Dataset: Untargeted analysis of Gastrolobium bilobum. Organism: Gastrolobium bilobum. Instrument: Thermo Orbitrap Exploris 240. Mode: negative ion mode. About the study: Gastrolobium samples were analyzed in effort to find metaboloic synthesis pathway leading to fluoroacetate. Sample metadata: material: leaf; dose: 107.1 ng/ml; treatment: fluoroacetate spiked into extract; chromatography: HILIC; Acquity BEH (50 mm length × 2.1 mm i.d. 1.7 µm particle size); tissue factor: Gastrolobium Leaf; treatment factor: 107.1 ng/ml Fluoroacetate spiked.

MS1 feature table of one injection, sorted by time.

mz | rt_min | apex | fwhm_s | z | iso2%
294.042 | 0.29 | 5.7e4 | 1 | - | -
346.114 | 0.29 | 4.9e4 | 2 | - | -
158.847 | 0.29 | 4.5e4 | 2 | - | -
144.923 | 0.29 | 4.6e5 | 1 | - | -
115.004 | 0.29 | 3.3e5 | 0 | - | -
216.088 | 0.29 | 1.7e5 | 1 | - | -
167.932 | 0.29 | 1.3e5 | 1 | - | -
257.027 | 0.29 | 7.9e4 | 0 | - | -
100.934 | 0.30 | 5.0e5 | 1 | - | -
271.166 | 0.30 | 2.8e5 | 1 | 1 | -
288.157 | 0.30 | 2.4e5 | 1 | - | -
180.900 | 0.30 | 1.3e5 | 8 | - | -
235.057 | 0.30 | 9.4e4 | 1 | - | -
261.138 | 0.30 | 6.5e4 | 1 | - | -
339.154 | 0.30 | 5.8e4 | 1 | - | -
229.937 | 0.30 | 2.8e5 | 8 | - | -
203.937 | 0.30 | 4.9e4 | 9 | - | -
249.942 | 0.30 | 6.0e4 | 4 | - | -
223.909 | 0.30 | 6.0e4 | 2 | - | -
277.067 | 0.30 | 4.8e4 | 2 | - | -
315.833 | 0.31 | 4.6e4 | 6 | - | -
379.071 | 0.31 | 1.7e5 | 3 | 1 | -
165.023 | 0.31 | 7.0e4 | 6 | - | -
214.929 | 0.31 | 6.0e4 | 2 | - | -
177.903 | 0.31 | 5.9e4 | 4 | - | -
101.941 | 0.31 | 4.7e4 | 3 | - | -
71.014 | 0.31 | 1.5e5 | 2 | - | -
199.981 | 0.31 | 1.1e5 | 2 | - | -
343.213 | 0.31 | 1.0e5 | 3 | - | -
68.996 | 0.31 | 7.9e4 | 1 | - | -
237.077 | 0.31 | 7.2e4 | 1 | - | -
163.897 | 0.31 | 6.5e4 | 4 | - | -
117.929 | 0.31 | 4.7e4 | 3 | - | -
119.908 | 0.31 | 4.7e4 | 2 | - | -
188.101 | 0.31 | 1.1e5 | 2 | - | -
136.892 | 0.31 | 8.8e4 | 2 | - | -
153.869 | 0.31 | 7.2e4 | 3 | - | -
335.891 | 0.31 | 7.1e4 | 4 | - | -
301.091 | 0.31 | 6.4e4 | 1 | - | -
136.910 | 0.31 | 4.5e4 | 8 | - | -
145.924 | 0.32 | 1.9e5 | 4 | - | -
99.926 | 0.32 | 7.5e4 | 4 | - | -
342.877 | 0.32 | 4.5e4 | 7 | - | -
116.929 | 0.32 | 2.3e5 | 9 | - | -
394.056 | 0.32 | 1.3e5 | 1 | - | -
287.022 | 0.32 | 9.4e4 | 1 | - | -
142.929 | 0.32 | 9.4e4 | 4 | - | -
215.877 | 0.32 | 5.6e4 | 3 | - | -
293.176 | 0.32 | 5.3e4 | 5 | - | -
102.957 | 0.32 | 4.6e4 | 6 | - | -
289.104 | 0.32 | 4.0e5 | 1 | 1 | -
173.926 | 0.32 | 3.9e5 | 9 | - | -
134.895 | 0.32 | 1.7e5 | 3 | - | -
101.934 | 0.32 | 1.6e5 | 4 | - | -
262.085 | 0.32 | 9.2e4 | 1 | - | -
115.921 | 0.32 | 8.2e4 | 4 | - | -
118.924 | 0.32 | 7.3e4 | 3 | - | -
272.114 | 0.32 | 7.1e4 | 1 | - | -
340.101 | 0.32 | 6.7e4 | 1 | - | -
226.108 | 0.32 | 4.6e4 | 1 | - | -
194.906 | 0.32 | 1.3e5 | 4 | - | -
171.947 | 0.32 | 1.1e5 | 4 | - | -
98.939 | 0.32 | 7.5e4 | 3 | - | -
349.867 | 0.32 | 6.6e4 | 4 | - | -
129.936 | 0.33 | 1.8e5 | 7 | - | -
219.051 | 0.33 | 2.5e5 | 1 | - | -
236.041 | 0.33 | 1.4e5 | 1 | - | -
452.214 | 0.33 | 9.5e4 | 1 | - | -
305.049 | 0.33 | 5.5e4 | 1 | - | -
285.909 | 0.33 | 4.8e4 | 8 | - | -
237.062 | 0.33 | 1.3e5 | 4 | - | -
254.052 | 0.33 | 1.1e5 | 1 | - | -
209.022 | 0.33 | 1.1e5 | 1 | - | -
287.038 | 0.33 | 6.2e4 | 1 | - | -
187.942 | 0.34 | 5.7e5 | 8 | - | -
213.879 | 0.34 | 1.3e5 | 3 | - | -
169.834 | 0.34 | 1.2e5 | 7 | - | -
167.837 | 0.34 | 9.4e4 | 4 | - | -
227.033 | 0.34 | 8.4e4 | 1 | - | -
171.832 | 0.34 | 6.7e4 | 7 | - | -
232.931 | 0.34 | 5.5e5 | 8 | - | -
157.051 | 0.34 | 3.9e5 | 3 | 1 | -
339.200 | 0.34 | 5.2e4 | 3 | - | -
262.976 | 0.34 | 4.5e4 | 3 | - | -
117.056 | 0.34 | 9.8e4 | 1 | - | -
196.010 | 0.34 | 7.8e4 | 1 | - | -
188.942 | 0.34 | 6.2e4 | 8 | - | -
236.953 | 0.34 | 5.7e4 | 4 | - | -
208.986 | 0.34 | 5.0e4 | 3 | - | -
311.169 | 0.34 | 2.1e5 | 3 | - | -
233.930 | 0.34 | 1.7e5 | 8 | - | -
297.153 | 0.34 | 1.1e5 | 2 | 1 | -
168.990 | 0.34 | 9.1e4 | 3 | - | -
247.007 | 0.34 | 7.6e4 | 2 | - | -
57.976 | 0.34 | 5.8e4 | 4 | - | -
325.184 | 0.35 | 1.9e5 | 3 | - | -
181.014 | 0.35 | 1.0e5 | 1 | - | -
382.135 | 0.35 | 6.5e4 | 1 | - | -
319.028 | 0.35 | 7.4e4 | 1 | - | -
258.991 | 0.35 | 5.4e4 | 1 | - | -
244.044 | 0.35 | 5.0e4 | 2 | - | -
361.089 | 0.35 | 4.6e4 | 1 | - | -
352.068 | 0.35 | 1.4e5 | 2 | 1 | -
184.061 | 0.35 | 9.9e4 | 4 | - | -
241.989 | 0.35 | 5.9e4 | 1 | - | -
455.138 | 0.35 | 5.2e4 | 3 | - | -
297.138 | 0.35 | 4.9e4 | 2 | - | -
309.119 | 0.35 | 4.5e5 | 2 | 1 | -
228.994 | 0.35 | 3.8e5 | 7 | - | -
377.107 | 0.35 | 1.2e5 | 1 | - | -
97.066 | 0.35 | 8.6e4 | 1 | - | -
287.002 | 0.35 | 8.4e4 | 5 | - | -
101.024 | 0.35 | 4.9e4 | 1 | - | -
325.049 | 0.35 | 4.8e4 | 2 | - | -
289.072 | 0.36 | 3.0e5 | 2 | 1 | -
299.090 | 0.36 | 1.9e5 | 1 | 1 | 44
335.077 | 0.36 | 1.4e5 | 2 | - | -
268.031 | 0.36 | 1.1e5 | 2 | - | -
164.035 | 0.36 | 6.7e4 | 1 | - | -
137.036 | 0.36 | 1.3e5 | 3 | - | -
132.868 | 0.36 | 2.5e5 | 5 | - | -
197.963 | 0.36 | 1.5e5 | 7 | - | -
314.013 | 0.36 | 6.9e4 | 4 | - | -
326.903 | 0.36 | 5.6e4 | 7 | - | -
157.872 | 0.36 | 4.9e4 | 5 | - | -
432.187 | 0.37 | 3.9e5 | 2 | 1 | -
415.198 | 0.37 | 2.9e5 | 2 | - | -
258.916 | 0.37 | 1.5e5 | 8 | - | -
389.124 | 0.37 | 5.8e4 | 1 | - | -
405.169 | 0.37 | 7.1e4 | 2 | - | -
82.954 | 0.37 | 6.5e4 | 2 | - | -
71.014 | 0.37 | 3.3e5 | 2 | - | -
510.089 | 0.37 | 1.8e5 | 2 | 1 | -
362.073 | 0.37 | 9.5e4 | 1 | - | -
175.981 | 0.37 | 9.1e4 | 9 | - | -
141.868 | 0.37 | 7.2e4 | 4 | - | -
166.051 | 0.37 | 2.7e5 | 4 | 1 | -
416.201 | 0.37 | 8.1e4 | 2 | - | -
483.185 | 0.37 | 5.8e4 | 2 | - | -
447.093 | 0.38 | 4.2e5 | 3 | 1 | -
134.865 | 0.38 | 2.0e5 | 5 | - | -
167.932 | 0.38 | 5.2e4 | 2 | - | -
136.863 | 0.38 | 1.0e5 | 5 | - | -
502.157 | 0.38 | 1.4e5 | 2 | 1 | -
155.874 | 0.38 | 8.6e4 | 5 | - | -
101.061 | 0.38 | 6.8e4 | 2 | - | -
439.161 | 0.38 | 1.0e5 | 2 | 1 | -
423.161 | 0.38 | 6.4e4 | 2 | - | -
424.136 | 0.39 | 1.4e5 | 2 | - | -
469.172 | 0.39 | 1.1e5 | 1 | - | -
501.198 | 0.39 | 6.0e4 | 1 | - | -
475.136 | 0.39 | 4.6e4 | 1 | - | -
193.035 | 0.39 | 1.2e5 | 3 | - | -
261.023 | 0.39 | 1.2e5 | 2 | - | -
119.947 | 0.39 | 6.3e4 | 4 | - | -
517.266 | 0.39 | 4.5e4 | 1 | - | -
146.939 | 0.39 | 4.8e5 | 2 | - | -
499.180 | 0.39 | 1.7e5 | 1 | 1 | -
210.026 | 0.39 | 1.0e5 | 3 | - | -
346.078 | 0.39 | 7.4e4 | 1 | - | -
531.245 | 0.39 | 6.4e4 | 1 | - | -
215.093 | 0.39 | 6.3e4 | 1 | - | -
230.028 | 0.39 | 5.6e4 | 3 | - | -
329.088 | 0.39 | 4.4e4 | 1 | - | -
421.164 | 0.39 | 2.2e5 | 1 | 1 | -
407.184 | 0.39 | 1.8e5 | 1 | - | -
485.201 | 0.39 | 1.7e5 | 2 | 1 | -
129.976 | 0.39 | 1.3e5 | 8 | - | -
532.167 | 0.39 | 6.7e4 | 2 | - | -
183.006 | 0.39 | 5.4e4 | 2 | - | -
185.866 | 0.40 | 1.4e5 | 4 | - | -
409.181 | 0.40 | 7.2e4 | 1 | - | -
396.151 | 0.40 | 5.8e4 | 2 | - | -
289.104 | 0.40 | 7.8e4 | 1 | - | -
171.066 | 0.40 | 6.7e4 | 1 | - | -
173.046 | 0.40 | 6.0e4 | 1 | - | -
307.104 | 0.40 | 4.8e4 | 1 | - | -
403.161 | 0.41 | 1.9e5 | 1 | 1 | -
249.153 | 0.41 | 9.0e4 | 1 | - | -
393.132 | 0.41 | 6.3e4 | 1 | 1 | -
182.046 | 0.41 | 4.5e4 | 1 | - | -
124.984 | 0.41 | 3.7e5 | 1 | - | -
346.114 | 0.41 | 1.5e5 | 1 | - | -
363.105 | 0.41 | 8.7e4 | 1 | - | -
207.066 | 0.41 | 8.5e4 | 2 | - | -
275.906 | 0.41 | 8.5e4 | 3 | - | -
143.035 | 0.41 | 5.9e4 | 1 | - | -
364.124 | 0.41 | 5.7e4 | 2 | - | -
188.861 | 0.41 | 5.6e4 | 5 | - | -
194.856 | 0.41 | 8.9e4 | 2 | - | -
187.061 | 0.41 | 8.0e4 | 3 | - | -
326.073 | 0.41 | 5.5e4 | 1 | - | -
143.865 | 0.41 | 5.2e4 | 1 | - | -
207.919 | 0.41 | 3.2e5 | 16 | - | -
168.887 | 0.41 | 1.7e5 | 7 | - | -
255.822 | 0.42 | 5.8e5 | 1 | - | -
257.819 | 0.42 | 5.7e5 | 1 | - | -
186.898 | 0.42 | 2.8e5 | 1 | - | -
259.816 | 0.42 | 2.3e5 | 1 | - | -
213.883 | 0.42 | 2.0e5 | 2 | - | -
197.808 | 0.42 | 2.0e5 | 1 | - | -
299.866 | 0.42 | 1.4e5 | 1 | - | -
196.853 | 0.42 | 1.3e5 | 1 | - | -
297.869 | 0.42 | 1.2e5 | 1 | - | -
292.896 | 0.42 | 1.2e5 | 1 | - | -
199.805 | 0.42 | 1.1e5 | 1 | - | -
222.913 | 0.42 | 5.2e4 | 1 | - | -
198.851 | 0.42 | 4.7e4 | 1 | - | -
341.836 | 0.42 | 4.7e4 | 2 | - | -
219.845 | 0.42 | 4.5e4 | 1 | - | -
224.909 | 0.42 | 5.5e5 | 7 | - | -
212.885 | 0.42 | 3.9e5 | 7 | - | -
224.827 | 0.42 | 2.0e5 | 4 | - | -
287.089 | 0.42 | 1.3e5 | 1 | - | -
188.895 | 0.42 | 1.1e5 | 3 | - | -
366.857 | 0.42 | 1.0e5 | 2 | - | -
319.166 | 0.42 | 7.9e4 | 2 | - | -
383.848 | 0.42 | 6.2e4 | 5 | - | -
368.857 | 0.42 | 5.3e4 | 1 | - | -
225.978 | 0.42 | 4.8e4 | 4 | - | -
282.841 | 0.42 | 2.6e5 | 6 | - | -
382.162 | 0.42 | 2.6e5 | 2 | - | -
363.120 | 0.42 | 2.3e5 | 4 | - | -
222.830 | 0.42 | 1.8e5 | 4 | - | -
377.182 | 0.42 | 4.9e4 | 2 | - | -
226.824 | 0.42 | 7.2e4 | 2 | - | -
155.866 | 0.42 | 4.8e4 | 1 | - | -
426.116 | 0.43 | 4.7e5 | 2 | - | -
231.037 | 0.43 | 2.8e5 | 1 | - | -
168.041 | 0.43 | 2.6e5 | 1 | - | -
488.178 | 0.43 | 7.8e4 | 2 | - | -
79.018 | 0.43 | 4.5e4 | 2 | - | -
316.921 | 0.43 | 1.2e5 | 6 | - | -
227.059 | 0.43 | 9.3e4 | 2 | - | -
208.032 | 0.43 | 8.8e4 | 1 | - | -
411.119 | 0.43 | 7.9e4 | 2 | - | -
394.172 | 0.43 | 7.4e4 | 2 | - | -
383.165 | 0.43 | 6.0e4 | 1 | - | -
410.166 | 0.43 | 5.8e4 | 2 | - | -
161.082 | 0.43 | 5.6e4 | 2 | - | -
135.895 | 0.43 | 5.1e4 | 2 | - | -
278.865 | 0.43 | 9.4e4 | 4 | - | -
249.849 | 0.43 | 3.3e5 | 6 | - | -
273.884 | 0.43 | 2.3e5 | 2 | - | -
290.070 | 0.43 | 1.3e5 | 5 | - | -
163.040 | 0.43 | 1.2e5 | 2 | - | -
405.037 | 0.43 | 1.1e5 | 6 | - | -
427.118 | 0.43 | 1.1e5 | 2 | - | -
206.910 | 0.43 | 6.6e4 | 4 | - | -
348.869 | 0.43 | 6.4e4 | 1 | - | -
220.927 | 0.43 | 6.3e4 | 3 | - | -
231.943 | 0.43 | 5.0e5 | 6 | - | -
276.868 | 0.43 | 3.1e5 | 5 | - | -
247.918 | 0.43 | 2.4e5 | 6 | - | -
389.064 | 0.43 | 1.9e5 | 6 | - | -
247.899 | 0.43 | 1.3e5 | 6 | - | -
243.916 | 0.43 | 9.6e4 | 6 | - | -
211.921 | 0.43 | 8.4e4 | 2 | - | -
209.949 | 0.43 | 7.8e4 | 6 | - | -
103.919 | 0.43 | 7.6e4 | 3 | - | -
163.912 | 0.43 | 6.9e4 | 1 | - | -
237.036 | 0.43 | 6.9e4 | 6 | - | -
288.911 | 0.44 | 2.7e5 | 5 | - | -
286.897 | 0.44 | 2.2e5 | 5 | - | -
282.902 | 0.44 | 1.9e5 | 5 | - | -
159.887 | 0.44 | 1.9e5 | 2 | - | -
194.906 | 0.44 | 1.9e5 | 5 | - | -
162.914 | 0.44 | 1.8e5 | 5 | - | -
243.886 | 0.44 | 1.3e5 | 1 | - | -
103.921 | 0.44 | 1.3e5 | 2 | - | -
365.055 | 0.44 | 1.2e5 | 1 | - | -
260.897 | 0.44 | 1.1e5 | 2 | - | -
319.889 | 0.44 | 1.1e5 | 6 | - | -
66.010 | 0.44 | 1.1e5 | 1 | - | -
334.884 | 0.44 | 1.0e5 | 4 | - | -
266.912 | 0.44 | 1.0e5 | 2 | - | -
159.919 | 0.44 | 8.9e4 | 2 | - | -
50.022 | 0.44 | 8.3e4 | 1 | - | -
258.902 | 0.44 | 7.9e4 | 1 | - | -
236.830 | 0.44 | 7.1e4 | 2 | - | -
242.907 | 0.44 | 6.9e4 | 2 | - | -
299.892 | 0.44 | 6.0e4 | 1 | - | -
113.989 | 0.44 | 5.2e4 | 1 | - | -
315.930 | 0.44 | 4.5e5 | 5 | - | -
246.895 | 0.44 | 3.0e5 | 6 | - | -
251.846 | 0.44 | 2.1e5 | 6 | - | -
303.887 | 0.44 | 2.1e5 | 2 | - | -
243.883 | 0.44 | 1.5e5 | 6 | - | -
62.985 | 0.44 | 1.5e5 | 2 | - | -
193.911 | 0.44 | 1.4e5 | 2 | - | -
225.870 | 0.44 | 1.3e5 | 5 | - | -
184.032 | 0.44 | 1.2e5 | 6 | - | -
202.929 | 0.44 | 7.4e4 | 1 | - | -
226.869 | 0.44 | 7.2e4 | 5 | - | -
174.041 | 0.44 | 6.3e4 | 6 | - | -
263.016 | 0.44 | 2.2e5 | 7 | - | -
227.055 | 0.44 | 1.1e5 | 2 | - | -
232.859 | 0.44 | 9.9e4 | 6 | - | -
231.883 | 0.44 | 8.9e4 | 5 | - | -
197.907 | 0.44 | 7.6e4 | 4 | - | -
421.244 | 0.44 | 5.4e4 | 1 | - | -
169.021 | 0.44 | 1.4e5 | 4 | - | -
186.906 | 0.44 | 1.2e5 | 2 | - | -
233.879 | 0.44 | 8.6e4 | 5 | - | -
378.141 | 0.44 | 8.2e4 | 2 | - | -
60.475 | 0.44 | 7.0e4 | 5 | - | -
310.860 | 0.44 | 6.7e4 | 3 | - | -
323.953 | 0.44 | 5.6e4 | 1 | - | -
200.020 | 0.44 | 5.2e4 | 3 | - | -
93.008 | 0.45 | 4.7e5 | 21 | - | -
311.857 | 0.45 | 2.4e5 | 5 | - | -
259.878 | 0.45 | 2.4e5 | 5 | - | -
438.235 | 0.45 | 1.4e5 | 2 | - | -
425.135 | 0.45 | 8.6e4 | 4 | - | -
50.022 | 0.45 | 1.5e5 | 1 | - | -
368.966 | 0.45 | 1.3e5 | 2 | - | -
204.932 | 0.45 | 1.0e5 | 6 | - | -
188.904 | 0.45 | 7.4e4 | 4 | - | -
304.087 | 0.45 | 5.5e5 | 5 | - | -
237.886 | 0.45 | 1.2e5 | 6 | - | -
261.874 | 0.45 | 8.6e4 | 4 | - | -
189.932 | 0.45 | 6.5e4 | 1 | - | -
203.088 | 0.45 | 5.4e4 | 2 | - | -
332.895 | 0.45 | 1.4e5 | 6 | - | -
243.886 | 0.45 | 1.2e5 | 3 | - | -
382.135 | 0.45 | 1.2e5 | 2 | - | -
224.871 | 0.45 | 1.0e5 | 5 | - | -
283.989 | 0.45 | 7.5e4 | 6 | - | -
148.970 | 0.45 | 7.1e4 | 7 | - | -
294.897 | 0.45 | 5.0e4 | 1 | - | -
284.838 | 0.46 | 1.9e5 | 6 | - | -
103.921 | 0.46 | 1.1e5 | 1 | - | -
252.916 | 0.46 | 6.8e4 | 6 | - | -
122.894 | 0.46 | 6.3e4 | 5 | - | -
369.872 | 0.46 | 5.6e4 | 4 | - | -
377.182 | 0.46 | 5.0e4 | 1 | - | -
375.047 | 0.46 | 4.8e4 | 3 | - | -
397.155 | 0.46 | 8.3e4 | 2 | - | -
155.866 | 0.46 | 5.5e4 | 1 | - | -
245.903 | 0.46 | 3.5e5 | 6 | - | -
249.892 | 0.46 | 2.7e5 | 6 | - | -
115.921 | 0.46 | 1.3e5 | 6 | - | -
244.904 | 0.46 | 8.7e4 | 6 | - | -
216.883 | 0.46 | 7.8e4 | 6 | - | -
119.908 | 0.46 | 6.6e4 | 3 | - | -
170.884 | 0.46 | 6.5e4 | 4 | - | -
368.858 | 0.46 | 5.3e4 | 1 | - | -
326.109 | 0.47 | 9.3e4 | 2 | - | -
211.921 | 0.47 | 7.2e4 | 3 | - | -
250.057 | 0.47 | 7.0e4 | 5 | - | -
396.151 | 0.47 | 4.9e5 | 2 | - | -
379.161 | 0.47 | 1.1e5 | 1 | - | -
195.855 | 0.47 | 6.6e4 | 1 | - | -
149.913 | 0.47 | 2.1e5 | 5 | - | -
161.885 | 0.47 | 9.9e4 | 2 | - | -
246.864 | 0.47 | 9.0e4 | 5 | - | -
385.848 | 0.47 | 1.5e5 | 5 | - | -
290.908 | 0.47 | 1.1e5 | 2 | - | -
294.046 | 0.47 | 1.1e5 | 2 | - | -
191.020 | 0.47 | 1.0e5 | 6 | - | -
163.912 | 0.47 | 6.4e4 | 2 | - | -
258.902 | 0.47 | 6.4e4 | 2 | - | -
212.911 | 0.47 | 4.6e4 | 2 | - | -
242.906 | 0.48 | 6.7e4 | 1 | - | -
134.895 | 0.48 | 3.4e5 | 6 | - | -
249.922 | 0.48 | 1.8e5 | 6 | - | -
161.918 | 0.48 | 5.5e4 | 2 | - | -
219.014 | 0.48 | 5.4e4 | 1 | - | -
362.875 | 0.48 | 4.7e4 | 1 | - | -
382.840 | 0.48 | 1.6e5 | 5 | - | -
435.188 | 0.48 | 5.6e4 | 2 | - | -
163.897 | 0.48 | 1.2e5 | 4 | - | -
246.927 | 0.48 | 1.1e5 | 5 | - | -
164.938 | 0.48 | 1.0e5 | 3 | - | -
228.905 | 0.48 | 1.0e5 | 6 | - | -
402.838 | 0.48 | 7.7e4 | 3 | - | -
333.899 | 0.48 | 6.7e4 | 3 | - | -
177.908 | 0.48 | 6.4e4 | 5 | - | -
248.914 | 0.49 | 6.2e4 | 2 | - | -
165.894 | 0.49 | 6.0e4 | 6 | - | -
60.474 | 0.49 | 4.8e4 | 4 | - | -
226.909 | 0.49 | 2.4e5 | 6 | - | -
392.156 | 0.49 | 1.3e5 | 2 | - | -
304.078 | 0.49 | 1.2e5 | 2 | - | -
222.874 | 0.49 | 1.1e5 | 6 | - | -
278.068 | 0.49 | 1.1e5 | 2 | - | -
269.906 | 0.49 | 9.6e4 | 3 | - | -
299.892 | 0.49 | 7.6e4 | 3 | - | -
118.924 | 0.49 | 5.8e4 | 1 | - | -
480.245 | 0.49 | 1.5e5 | 2 | - | -
136.892 | 0.49 | 1.4e5 | 4 | - | -
387.844 | 0.49 | 7.0e4 | 5 | - | -
227.055 | 0.50 | 1.2e5 | 2 | - | -
352.992 | 0.50 | 7.9e4 | 4 | - | -
266.912 | 0.50 | 7.3e4 | 3 | - | -
294.897 | 0.50 | 5.3e4 | 2 | - | -
564.091 | 0.50 | 5.1e4 | 1 | - | -
434.210 | 0.50 | 1.4e5 | 1 | - | -
227.058 | 0.50 | 1.3e5 | 5 | - | -
201.906 | 0.50 | 9.2e4 | 5 | - | -
